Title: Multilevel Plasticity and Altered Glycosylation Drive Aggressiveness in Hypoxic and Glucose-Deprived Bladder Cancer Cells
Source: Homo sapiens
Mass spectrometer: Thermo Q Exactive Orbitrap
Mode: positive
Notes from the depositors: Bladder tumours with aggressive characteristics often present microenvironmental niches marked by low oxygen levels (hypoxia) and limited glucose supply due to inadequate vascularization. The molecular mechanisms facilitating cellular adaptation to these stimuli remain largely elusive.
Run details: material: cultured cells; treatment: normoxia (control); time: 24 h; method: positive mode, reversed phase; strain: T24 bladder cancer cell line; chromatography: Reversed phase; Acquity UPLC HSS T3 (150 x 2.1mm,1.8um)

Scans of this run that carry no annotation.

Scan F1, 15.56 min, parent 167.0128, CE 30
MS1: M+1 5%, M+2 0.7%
# mass/charge, RelativeIntensity
84.960, 1.00

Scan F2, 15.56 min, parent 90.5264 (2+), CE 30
# mass/charge, RelativeIntensity
56.966, 1.00
58.506, 0.14
67.511, 0.11
70.014, 0.04
72.082, 0.19
73.048, 0.05
79.019, 0.13

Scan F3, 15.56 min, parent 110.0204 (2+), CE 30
# mass/charge, RelativeIntensity
71.941, 0.05
72.938, 0.05
74.998, 0.09
77.501, 0.09
77.999, 0.26
86.506, 0.31
87.005, 1.00
87.506, 0.06
112.967, 0.27
113.964, 0.75
131.974, 0.15

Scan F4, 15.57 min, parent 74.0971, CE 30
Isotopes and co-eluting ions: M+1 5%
# mass/charge, RelativeIntensity
74.061, 0.08
74.097, 1.00

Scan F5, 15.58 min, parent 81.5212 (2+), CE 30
# mass/charge, RelativeIntensity
55.699, 0.09
56.390, 0.10
56.966, 1.00
59.706, 0.10
63.007, 0.20
65.994, 0.85
66.355, 0.10
71.030, 0.25
125.972, 0.13
127.493, 0.11
138.756, 0.11

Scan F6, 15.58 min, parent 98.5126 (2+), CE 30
# mass/charge, RelativeIntensity
56.966, 0.60
71.941, 0.11
72.938, 0.19
74.998, 0.14
77.999, 0.23
86.506, 0.09
87.005, 0.86
108.959, 0.09
112.967, 0.23
113.964, 1.00
131.975, 0.19

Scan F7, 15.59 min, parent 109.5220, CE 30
# mass/charge, RelativeIntensity
72.938, 0.06
74.998, 0.06
77.999, 0.26
86.007, 0.04
87.005, 1.00

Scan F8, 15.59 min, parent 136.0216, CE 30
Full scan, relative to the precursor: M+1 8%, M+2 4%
# mass/charge, RelativeIntensity
109.011, 0.01
136.022, 1.00

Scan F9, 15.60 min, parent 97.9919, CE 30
# mass/charge, RelativeIntensity
56.966, 0.65
65.993, 0.06
71.941, 0.11
72.938, 0.24
74.998, 0.22
78.000, 0.18
87.005, 1.00

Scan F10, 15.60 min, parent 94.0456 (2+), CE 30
# mass/charge, RelativeIntensity
59.522, 0.08
62.025, 0.12
71.030, 1.00
71.530, 0.14
72.029, 0.04
80.035, 0.11
82.015, 0.06
100.025, 0.06

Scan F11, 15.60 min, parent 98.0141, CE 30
# mass/charge, RelativeIntensity
56.966, 0.52
71.941, 0.08
72.938, 0.21
74.998, 0.17
78.000, 0.21
87.005, 1.00

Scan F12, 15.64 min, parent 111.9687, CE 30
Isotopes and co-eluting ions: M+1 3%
# mass/charge, RelativeIntensity
55.055, 0.04
56.966, 0.61
69.071, 0.05
70.013, 0.15
70.041, 0.21
70.943, 0.55
71.941, 1.00
79.019, 0.72
79.998, 0.06
82.012, 0.14
88.005, 0.61
88.024, 0.22
89.003, 0.71
97.010, 0.28
98.008, 0.33
111.969, 0.05

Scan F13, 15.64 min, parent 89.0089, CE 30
# mass/charge, RelativeIntensity
72.045, 1.00

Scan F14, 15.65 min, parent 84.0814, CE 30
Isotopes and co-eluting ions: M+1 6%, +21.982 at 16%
# mass/charge, RelativeIntensity
56.966, 0.44
65.997, 0.17
71.953, 0.39
72.029, 1.00

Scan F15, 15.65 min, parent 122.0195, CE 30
# mass/charge, RelativeIntensity
56.966, 0.42
61.008, 0.06
70.013, 0.38
79.019, 1.00
88.024, 0.31
122.020, 0.07

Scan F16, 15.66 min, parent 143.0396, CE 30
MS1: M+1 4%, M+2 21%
# mass/charge, RelativeIntensity
60.987, 0.62
78.998, 0.18
84.960, 0.11
97.008, 0.05
102.014, 0.71
120.024, 1.00

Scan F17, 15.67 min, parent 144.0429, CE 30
# mass/charge, RelativeIntensity
60.987, 0.55
62.930, 0.27
78.998, 0.22
84.960, 1.00
97.008, 0.09
102.014, 0.26
103.017, 0.05
103.956, 0.56
104.009, 0.21
120.024, 0.70
121.008, 0.10
121.028, 0.14
121.967, 0.54
122.020, 0.91
139.019, 0.06

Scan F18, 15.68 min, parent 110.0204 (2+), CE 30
# mass/charge, RelativeIntensity
72.938, 0.06
78.000, 0.24
86.506, 0.12
87.005, 1.00
87.506, 0.05
112.967, 0.10
113.964, 0.72
131.974, 0.17

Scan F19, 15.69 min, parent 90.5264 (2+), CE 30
# mass/charge, RelativeIntensity
56.966, 1.00
58.505, 0.06
67.511, 0.12
72.082, 0.11
79.019, 0.10

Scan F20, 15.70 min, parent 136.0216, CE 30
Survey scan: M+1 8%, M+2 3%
# mass/charge, RelativeIntensity
109.011, 0.01
136.022, 1.00

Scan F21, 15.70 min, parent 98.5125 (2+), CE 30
# mass/charge, RelativeIntensity
56.966, 0.23
72.938, 0.20
74.998, 0.08
78.000, 0.15
81.070, 0.08
86.506, 0.09
87.005, 0.89
108.959, 0.06
112.967, 0.13
113.964, 1.00
131.974, 0.20

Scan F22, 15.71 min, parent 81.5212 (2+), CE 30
# mass/charge, RelativeIntensity
56.761, 0.06
56.966, 1.00
58.506, 0.07
59.426, 0.07
63.007, 0.32
65.038, 0.08
65.994, 0.75
67.511, 0.21
71.030, 0.16
73.667, 0.07
76.417, 0.07
79.055, 0.34
160.828, 0.08

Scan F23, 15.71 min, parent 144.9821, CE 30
# mass/charge, RelativeIntensity
60.987, 0.25
62.930, 0.26
78.998, 0.09
84.960, 0.14
97.008, 0.05
103.956, 0.35
104.009, 0.25
120.024, 0.06
121.967, 0.42
122.020, 1.00

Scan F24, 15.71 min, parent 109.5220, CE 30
# mass/charge, RelativeIntensity
72.938, 0.06
77.999, 0.24
86.007, 0.04
87.005, 1.00
96.010, 0.04

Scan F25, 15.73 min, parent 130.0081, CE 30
# mass/charge, RelativeIntensity
70.943, 0.05
71.941, 0.04
72.938, 0.05
78.000, 0.21
78.998, 0.12
86.007, 0.04
87.005, 1.00
88.076, 0.04
89.940, 0.04
96.010, 0.04
97.008, 0.12
112.967, 0.13
113.964, 0.49
120.024, 0.04

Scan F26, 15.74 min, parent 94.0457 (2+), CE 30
# mass/charge, RelativeIntensity
59.522, 0.09
62.025, 0.13
71.030, 1.00
71.530, 0.14
72.029, 0.05
80.035, 0.10
82.014, 0.06
100.025, 0.05

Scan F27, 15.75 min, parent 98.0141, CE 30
# mass/charge, RelativeIntensity
56.966, 0.21
71.941, 0.06
72.938, 0.20
74.998, 0.08
78.000, 0.19
86.007, 0.04
87.005, 1.00
96.010, 0.05

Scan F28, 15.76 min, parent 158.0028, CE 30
# mass/charge, RelativeIntensity
55.935, 0.05
60.987, 0.04
63.003, 0.21
70.943, 0.05
72.938, 0.05
78.998, 0.45
96.972, 0.26
97.008, 0.28
98.976, 0.13
99.936, 0.21
106.992, 1.00
111.969, 0.14
112.967, 0.15
125.003, 0.42

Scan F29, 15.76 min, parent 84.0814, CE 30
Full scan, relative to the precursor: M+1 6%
# mass/charge, RelativeIntensity
54.942, 0.14
56.966, 0.36
71.953, 0.88
72.029, 1.00
84.081, 0.21

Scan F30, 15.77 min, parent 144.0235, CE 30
# mass/charge, RelativeIntensity
60.987, 0.53
62.930, 0.04
78.998, 0.24
84.960, 0.55
97.008, 0.12
102.014, 0.34
103.956, 0.09
104.009, 0.05
120.024, 1.00
121.008, 0.09
121.028, 0.10
121.966, 0.10
122.020, 0.18
